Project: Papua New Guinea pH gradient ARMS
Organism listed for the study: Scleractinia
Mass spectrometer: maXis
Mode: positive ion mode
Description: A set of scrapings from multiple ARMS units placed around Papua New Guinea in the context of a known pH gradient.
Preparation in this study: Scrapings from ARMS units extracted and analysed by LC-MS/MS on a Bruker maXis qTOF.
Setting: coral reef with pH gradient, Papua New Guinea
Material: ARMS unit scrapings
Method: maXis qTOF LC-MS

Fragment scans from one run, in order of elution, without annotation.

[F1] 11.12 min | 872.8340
m/z: 770.8386; 702.8472; 566.8928; 498.8956; 431.9193; 430.9094; 362.9276; 226.9498; 200.9466; 158.9600
RA: 21; 29; 37; 28; 20; 35; 37; 100; 20; 32

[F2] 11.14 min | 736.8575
m/z: 636.8914; 567.8996; 566.8750; 515.9011; 430.9130; 362.9220; 239.0775; 227.9553; 226.9502; 158.9624
RA: 17; 19; 34; 15; 60; 85; 16; 16; 100; 22

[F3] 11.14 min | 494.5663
m/z: 494.5617; 479.2601; 435.2600; 375.1642; 323.1520; 305.1115; 242.2854; 231.0831; 226.9490; 224.0311
RA: 100; 7; 10; 10; 7; 8; 7; 7; 10; 8

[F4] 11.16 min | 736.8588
m/z: 702.8461; 634.8704; 566.8795; 498.8976; 432.9055; 431.9085; 430.9126; 362.9235; 294.9348; 226.9508
RA: 23; 74; 40; 39; 19; 25; 55; 95; 33; 100

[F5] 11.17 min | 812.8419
m/z: 608.8751; 540.8906; 537.9061; 469.9164; 430.9115; 401.9265; 362.9224; 337.0659; 265.9532; 226.9525
RA: 31; 33; 34; 27; 38; 20; 28; 21; 24; 100

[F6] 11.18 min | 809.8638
m/z: 469.9197; 430.9161; 369.9674; 362.9253; 265.9572; 242.9264; 226.9488; 200.9472; 158.9607; 150.1252
RA: 30; 23; 19; 20; 41; 28; 100; 29; 36; 38

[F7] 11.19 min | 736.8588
m/z: 733.5827; 702.8676; 634.8760; 566.8821; 541.8795; 498.8996; 430.9153; 362.9229; 226.9526; 158.9636
RA: 12; 21; 14; 30; 12; 17; 21; 31; 100; 24

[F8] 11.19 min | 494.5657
m/z: 494.5630; 492.3110; 429.2657; 349.2319; 318.7888; 298.9077; 226.9532; 218.9198; 158.9628; 91.0592
RA: 100; 7; 7; 6; 6; 8; 11; 7; 13; 8

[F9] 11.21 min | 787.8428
m/z: 738.1591; 472.9101; 447.9025; 430.9072; 379.9103; 362.9251; 243.9395; 242.9233; 226.9513; 200.9526
RA: 12; 18; 21; 26; 24; 49; 20; 15; 100; 13

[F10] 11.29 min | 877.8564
m/z: 608.8917; 566.8858; 540.8878; 537.9345; 430.9140; 362.9295; 265.9594; 226.9528; 200.9598; 158.9631
RA: 32; 32; 33; 28; 43; 34; 33; 100; 28; 57

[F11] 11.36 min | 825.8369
m/z: 760.8079; 692.8266; 629.4048; 610.8992; 557.8895; 540.8884; 469.9250; 362.9673; 266.9718; 226.9515
RA: 18; 22; 18; 28; 18; 21; 18; 18; 17; 100

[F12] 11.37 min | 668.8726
m/z: 570.8929; 566.9019; 566.8939; 498.9074; 465.3687; 430.9139; 362.9290; 227.9556; 226.9529; 158.9637
RA: 15; 25; 16; 21; 17; 64; 51; 18; 100; 26

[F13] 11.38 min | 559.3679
m/z: 492.3904; 491.3829; 366.9033; 307.9476; 298.9255; 290.0545; 226.9535; 216.9231; 200.9575; 158.9669
RA: 28; 100; 16; 14; 14; 16; 67; 32; 25; 24

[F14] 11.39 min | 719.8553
m/z: 430.9267; 379.9145; 362.9238; 336.9201; 294.9525; 265.9608; 242.9215; 226.9503; 174.9379; 158.9651
RA: 15; 17; 27; 16; 21; 24; 22; 100; 13; 40

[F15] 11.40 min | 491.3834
m/z: 491.3868; 459.3083; 429.3137; 423.3552; 357.1520; 238.2372; 226.9571; 218.9247; 158.9626; 122.9445
RA: 100; 19; 14; 12; 16; 12; 27; 12; 16; 15

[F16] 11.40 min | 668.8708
m/z: 634.8747; 566.8940; 498.9054; 430.9148; 363.0662; 362.9285; 294.9369; 226.9538; 158.9616; 111.0082
RA: 21; 33; 36; 75; 14; 38; 15; 100; 47; 16

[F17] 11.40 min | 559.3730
m/z: 492.3905; 491.3870; 461.3194; 366.9140; 323.9174; 239.9667; 230.9369; 226.9518; 216.9241; 158.9665
RA: 21; 100; 22; 19; 18; 18; 20; 28; 26; 51

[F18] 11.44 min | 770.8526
m/z: 634.8823; 566.9041; 498.9087; 431.9079; 430.9223; 363.9355; 362.9337; 294.9462; 226.9560; 158.9683
RA: 6; 4; 8; 4; 40; 5; 69; 19; 100; 11

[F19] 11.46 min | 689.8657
m/z: 498.9026; 469.9352; 430.9158; 418.9321; 362.9318; 336.9298; 294.9489; 265.9644; 226.9551; 158.9630
RA: 28; 23; 20; 21; 52; 25; 26; 30; 100; 29

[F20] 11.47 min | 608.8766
m/z: 472.9476; 404.9355; 401.9637; 336.9458; 270.9919; 265.9754; 242.9351; 226.9636; 200.9623; 158.9709
RA: 20; 100; 29; 70; 23; 40; 30; 40; 50; 19

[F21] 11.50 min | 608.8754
m/z: 379.9424; 362.9583; 336.9521; 269.9915; 265.9834; 249.2063; 243.9693; 226.9678; 200.9697; 129.9995
RA: 17; 12; 20; 11; 17; 14; 11; 42; 100; 11

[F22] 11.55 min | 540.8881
m/z: 472.3552; 403.2381; 243.9756; 226.9782; 200.9775; 198.0046; 159.9891; 158.9878; 131.0047; 130.0031
RA: 15; 17; 15; 45; 100; 16; 15; 26; 18; 25

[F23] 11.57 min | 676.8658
m/z: 472.9364; 430.9570; 404.9424; 401.9700; 362.9543; 336.9498; 333.9679; 270.9968; 265.9785; 226.9695
RA: 48; 29; 100; 33; 44; 34; 31; 33; 30; 33

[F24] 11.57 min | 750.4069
m/z: 714.0353; 712.5204; 711.4338; 710.4233; 709.4315; 527.0175; 362.9457; 226.9686; 158.9769; 126.0688
RA: 10; 13; 55; 32; 100; 11; 11; 20; 19; 12

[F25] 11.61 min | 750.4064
m/z: 712.3915; 711.3934; 710.3912; 709.3878; 490.8902; 352.9082; 226.9492; 167.0586; 159.9638; 135.0005
RA: 19; 71; 54; 100; 10; 11; 29; 10; 9; 10

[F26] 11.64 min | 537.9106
m/z: 450.2573; 369.2025; 323.0095; 275.1151; 252.9105; 226.9525; 207.0982; 200.9529; 158.9628; 129.9909
RA: 16; 16; 16; 19; 17; 100; 17; 47; 24; 40

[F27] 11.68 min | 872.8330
m/z: 770.8564; 566.9404; 566.8850; 498.9037; 447.9129; 430.9212; 362.9287; 226.9563; 158.9655; 132.1227
RA: 18; 16; 18; 37; 16; 60; 32; 100; 37; 17

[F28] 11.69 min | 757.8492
m/z: 608.8790; 556.8552; 469.9558; 430.9145; 420.8898; 389.2147; 362.9362; 352.9024; 294.9398; 226.9566
RA: 33; 23; 19; 50; 25; 21; 36; 24; 26; 100

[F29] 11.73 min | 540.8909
m/z: 520.4123; 375.9415; 270.9820; 243.9430; 226.9552; 200.9568; 184.0738; 158.9666; 134.9998; 129.9895
RA: 12; 12; 12; 12; 53; 100; 14; 12; 12; 27

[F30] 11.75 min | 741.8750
m/z: 506.9441; 472.9015; 430.9390; 430.9059; 362.9348; 336.9292; 265.9636; 242.9297; 226.9538; 200.9533
RA: 21; 22; 19; 32; 57; 83; 53; 22; 100; 64
